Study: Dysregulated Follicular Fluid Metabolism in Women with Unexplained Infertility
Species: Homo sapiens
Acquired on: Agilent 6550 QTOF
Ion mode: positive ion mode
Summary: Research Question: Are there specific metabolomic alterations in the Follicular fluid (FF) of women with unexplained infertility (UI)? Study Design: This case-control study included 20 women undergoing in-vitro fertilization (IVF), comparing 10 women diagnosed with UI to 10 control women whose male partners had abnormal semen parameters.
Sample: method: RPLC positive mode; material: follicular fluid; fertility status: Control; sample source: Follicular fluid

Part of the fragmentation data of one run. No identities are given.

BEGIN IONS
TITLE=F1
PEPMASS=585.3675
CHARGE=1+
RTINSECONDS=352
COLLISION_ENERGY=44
102.0899 999
202.1037 223
123.1143 191
184.1664 102
145.0465 77
128.1041 69
284.1803 42
166.1553 38
162.0740 34
385.2642 28
302.1936 21
END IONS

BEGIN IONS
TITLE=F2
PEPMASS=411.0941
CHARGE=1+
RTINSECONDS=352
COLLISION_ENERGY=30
108.9452 999
409.1547 904
411.0929 897
331.1686 729
106.9477 337
109.9478 221
332.1714 127
101.0691 119
186.0795 82
314.1394 75
101.0582 66
179.0720 65
277.0929 60
124.9791 60
233.0731 58
105.0652 58
231.1283 53
104.0204 53
175.0719 52
272.1695 50
263.1390 47
133.0838 37
368.0689 36
153.0498 35
270.1402 32
367.1408 30
107.9461 30
241.0969 30
END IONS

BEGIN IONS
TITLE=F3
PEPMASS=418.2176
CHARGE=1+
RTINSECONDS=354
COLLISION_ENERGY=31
105.0679 999
121.0628 398
129.0535 121
106.0696 89
123.0791 72
101.0559 71
147.0636 48
121.0970 47
119.0471 45
111.0429 39
133.0628 35
298.1086 33
200.0677 25
127.0352 24
267.1496 24
128.1048 23
184.8231 23
213.1053 20
177.0839 20
END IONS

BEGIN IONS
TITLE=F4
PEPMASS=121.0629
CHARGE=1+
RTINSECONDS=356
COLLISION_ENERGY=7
121.0630 999
107.0794 157
105.0679 143
106.0643 60
107.0579 39
102.0127 32
102.8939 14
END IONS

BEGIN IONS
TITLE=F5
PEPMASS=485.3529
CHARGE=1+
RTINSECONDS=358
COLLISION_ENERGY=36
102.0897 999
184.1670 200
123.1139 153
202.1043 101
128.1060 100
485.3514 58
185.1677 38
162.0725 38
346.2347 37
103.0721 34
124.1202 33
174.0752 33
302.1902 31
114.0885 28
483.2586 25
END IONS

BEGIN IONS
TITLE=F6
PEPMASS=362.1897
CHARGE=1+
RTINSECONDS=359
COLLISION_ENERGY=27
107.0238 999
106.9465 477
151.0483 431
133.0847 293
261.1288 214
159.0627 210
129.1080 187
105.0674 182
163.1087 163
201.0883 162
177.0888 141
172.1279 139
144.0995 127
123.0782 120
222.1211 120
123.1132 98
169.0709 96
207.1333 96
114.1000 91
226.1724 91
298.2196 85
270.1968 78
287.1417 77
158.9782 73
287.8976 73
204.8292 72
107.0858 71
178.0938 67
END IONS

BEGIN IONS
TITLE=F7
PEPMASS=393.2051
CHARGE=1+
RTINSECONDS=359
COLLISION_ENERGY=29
393.2046 999
391.2248 391
177.0857 323
136.0492 64
121.0606 55
133.0807 54
391.2634 53
121.0969 46
251.0889 46
240.8439 43
188.0993 42
276.1954 41
109.0209 41
108.0198 40
178.0863 35
109.0636 35
108.9442 32
357.1704 30
126.0880 29
375.2070 28
173.1312 28
123.0773 26
215.1379 24
158.1015 23
176.0452 23
184.0281 23
333.1780 22
194.1171 22
END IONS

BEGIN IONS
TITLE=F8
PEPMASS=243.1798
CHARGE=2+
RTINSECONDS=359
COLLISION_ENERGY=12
102.0898 999
243.1799 654
123.1148 586
302.1912 261
193.1355 196
202.1027 177
121.0624 127
245.2274 98
145.0483 96
189.0172 81
164.0381 77
193.6367 77
108.0875 74
113.9729 70
284.1823 66
186.0819 64
345.2380 64
146.1142 64
124.1193 63
211.1271 60
131.0816 57
219.0331 54
237.1601 53
175.1061 51
324.2061 51
121.0277 49
129.0173 47
136.0487 42
END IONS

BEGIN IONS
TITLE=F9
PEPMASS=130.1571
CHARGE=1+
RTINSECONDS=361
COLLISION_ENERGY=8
130.1567 999
103.0506 7
END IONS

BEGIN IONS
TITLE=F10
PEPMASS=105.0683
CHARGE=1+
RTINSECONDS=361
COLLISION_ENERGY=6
105.0680 999
103.0528 31
END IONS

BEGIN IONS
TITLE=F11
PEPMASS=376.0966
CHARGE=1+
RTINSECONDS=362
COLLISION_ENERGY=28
201.0448 999
177.0855 279
192.1037 217
165.0669 215
127.0357 186
123.0238 171
202.0451 152
166.0729 107
163.0710 105
374.2687 102
252.1883 101
343.1944 101
124.9795 100
166.2017 96
189.0129 86
135.1123 83
340.1881 81
273.1299 77
142.0820 67
172.9516 66
300.1509 64
197.0394 61
247.8473 57
160.0947 56
230.1335 55
132.9716 51
194.8748 50
254.1943 49
END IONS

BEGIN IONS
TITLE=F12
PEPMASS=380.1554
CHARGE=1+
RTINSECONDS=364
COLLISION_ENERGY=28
107.0237 999
151.0490 256
106.9476 206
108.9448 111
108.0292 68
195.0701 55
194.9964 34
150.9716 32
196.0776 31
317.1719 30
152.0518 29
231.1066 28
164.9158 24
159.0795 24
175.0001 22
324.1250 21
END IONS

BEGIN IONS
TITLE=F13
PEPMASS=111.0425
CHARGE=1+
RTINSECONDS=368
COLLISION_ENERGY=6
111.0420 999
111.0778 47
111.1502 5
END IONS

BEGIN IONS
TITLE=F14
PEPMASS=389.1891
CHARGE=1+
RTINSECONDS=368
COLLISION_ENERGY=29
105.0683 999
106.0710 236
109.0637 120
107.0237 88
121.0628 39
133.0832 37
331.2213 29
123.0783 25
END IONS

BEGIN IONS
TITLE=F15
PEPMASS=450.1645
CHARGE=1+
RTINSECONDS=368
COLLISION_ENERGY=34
106.9474 999
119.0471 128
150.9730 99
133.0852 61
108.9446 48
107.9500 30
112.0736 27
107.0255 23
135.0797 22
194.9984 21
END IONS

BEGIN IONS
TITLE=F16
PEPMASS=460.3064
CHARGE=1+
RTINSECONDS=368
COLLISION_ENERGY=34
119.0826 999
107.0827 342
135.0769 278
159.0792 192
133.0835 160
458.1155 141
123.1141 135
111.0403 127
149.0984 120
133.0598 115
200.0918 111
145.0470 102
136.0816 100
202.0672 100
105.0675 96
109.0979 91
127.0313 75
124.9868 75
339.0008 68
165.9526 67
171.1240 66
129.0534 62
187.0547 59
114.0564 57
127.0718 55
102.0868 55
170.1505 52
133.0931 51
END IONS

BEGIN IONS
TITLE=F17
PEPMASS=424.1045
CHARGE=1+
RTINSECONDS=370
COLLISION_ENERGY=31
106.9471 999
107.0237 145
150.9738 118
422.2375 78
151.0492 72
108.0262 71
108.9445 63
117.0498 39
151.9734 36
107.0472 32
119.0476 28
369.2911 24
END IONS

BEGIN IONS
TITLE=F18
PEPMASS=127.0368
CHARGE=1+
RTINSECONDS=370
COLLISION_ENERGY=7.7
102.0443 999
END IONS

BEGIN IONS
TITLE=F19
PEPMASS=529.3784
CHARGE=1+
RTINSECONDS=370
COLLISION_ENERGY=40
102.0898 999
146.1145 278
123.1145 104
529.3778 64
184.1679 61
144.0991 44
128.1047 38
346.2140 37
212.1539 23
142.9347 23
328.2065 23
100.0734 22
183.0845 22
374.2326 21
106.0871 20
END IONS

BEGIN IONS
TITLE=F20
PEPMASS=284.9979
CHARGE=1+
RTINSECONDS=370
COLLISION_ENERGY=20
124.9801 999
218.1492 501
210.9604 157
175.1067 149
100.1106 105
173.0931 101
120.0529 72
110.9641 70
116.0683 68
158.1134 62
159.0771 59
227.1371 55
102.0866 52
121.1045 52
199.0345 51
195.1326 49
212.9579 48
113.0160 47
161.0910 47
125.9819 47
134.0861 47
190.1255 46
171.1195 45
114.9835 43
185.1294 43
119.0458 43
209.0021 40
219.1532 40
END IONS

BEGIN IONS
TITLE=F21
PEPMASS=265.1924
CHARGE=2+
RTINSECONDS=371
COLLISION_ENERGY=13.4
102.0901 999
123.1145 384
265.1920 237
146.1148 224
346.2151 169
106.0843 105
302.1916 93
121.0628 80
119.0469 78
215.1439 62
129.0528 50
113.0565 49
219.1724 49
184.1658 47
145.0484 45
232.0705 44
234.1757 42
193.0078 40
163.1107 39
211.0553 37
159.1174 36
128.1019 35
108.0847 34
347.2253 33
101.0576 33
195.1232 33
164.6086 32
166.1002 32
END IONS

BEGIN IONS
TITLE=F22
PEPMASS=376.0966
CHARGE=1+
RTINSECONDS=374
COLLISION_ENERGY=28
201.0439 999
166.0754 186
203.0384 172
165.0665 160
167.0756 130
202.0471 125
127.0358 59
124.9816 47
225.0895 38
201.1232 36
101.0557 35
257.0005 29
328.2027 28
313.2141 26
135.0435 26
171.1149 25
145.0821 23
238.0789 22
357.1664 20
END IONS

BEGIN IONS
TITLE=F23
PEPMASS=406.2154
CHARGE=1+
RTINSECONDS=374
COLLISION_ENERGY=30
105.0680 999
107.0241 895
121.0629 424
106.9471 245
195.0761 239
106.0703 239
119.0476 215
215.1387 145
117.0877 140
151.0555 118
349.1827 117
199.0783 107
231.1072 105
276.1678 79
150.9716 78
157.0981 73
123.0761 72
173.0922 65
263.8774 64
144.0865 62
265.8744 61
134.0828 58
287.1653 48
289.1065 47
251.1777 47
142.1196 45
165.0692 44
225.0738 44
END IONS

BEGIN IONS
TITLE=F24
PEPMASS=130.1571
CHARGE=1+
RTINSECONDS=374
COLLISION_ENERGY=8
130.1569 999
112.9676 39
105.0640 35
END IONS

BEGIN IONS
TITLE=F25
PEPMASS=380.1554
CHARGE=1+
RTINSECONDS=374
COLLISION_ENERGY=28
107.0237 999
151.0494 343
106.9478 296
108.9451 137
207.1134 99
150.9716 97
208.1528 85
127.0703 77
167.0754 77
101.0595 67
149.0567 60
175.1088 57
194.9965 56
199.1112 54
109.0632 50
333.2352 49
102.0901 47
119.0855 46
283.1260 43
128.0679 40
362.1670 35
104.0772 32
153.0336 32
362.2628 31
340.1559 28
334.2447 27
347.1674 24
127.0352 23
END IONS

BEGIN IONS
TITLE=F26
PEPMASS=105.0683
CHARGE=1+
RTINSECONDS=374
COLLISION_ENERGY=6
105.0685 999
103.0530 108
END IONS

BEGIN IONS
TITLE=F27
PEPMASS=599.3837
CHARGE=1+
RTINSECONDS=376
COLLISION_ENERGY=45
102.0899 999
123.1141 279
216.1196 210
159.0625 129
202.1035 102
128.1032 81
298.1988 74
145.0451 66
184.1669 37
324.2089 35
115.0389 28
385.2595 25
103.0954 23
227.1464 22
END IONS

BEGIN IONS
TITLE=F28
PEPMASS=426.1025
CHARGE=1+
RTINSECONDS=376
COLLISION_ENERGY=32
106.9473 999
108.9453 673
107.0237 443
150.9721 148
109.0206 102
107.9506 70
151.9744 58
152.9715 44
169.0121 44
143.0675 39
125.0919 36
123.1137 34
167.1024 32
171.0742 26
197.0443 26
151.0486 25
196.9941 25
102.0892 25
103.0733 24
222.1419 24
369.1852 22
215.1374 21
END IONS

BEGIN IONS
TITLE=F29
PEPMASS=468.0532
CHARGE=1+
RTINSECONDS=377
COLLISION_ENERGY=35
106.9472 999
102.0898 112
150.9720 73
133.0610 34
123.1133 31
194.9969 30
141.0462 27
END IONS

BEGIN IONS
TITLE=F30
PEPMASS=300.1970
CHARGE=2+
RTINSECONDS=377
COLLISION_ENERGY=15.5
102.0903 999
123.1145 663
216.1199 425
193.1346 284
202.1032 282
302.1913 220
300.1975 219
159.0622 110
193.6352 96
416.2242 93
424.3006 55
206.1469 52
241.1403 49
110.9654 45
199.6105 45
145.0476 44
189.0274 44
176.0875 43
100.0455 43
163.1435 41
217.1239 37
298.2662 34
100.0072 34
284.1802 34
173.1208 33
124.9868 33
234.1721 32
182.1489 31
END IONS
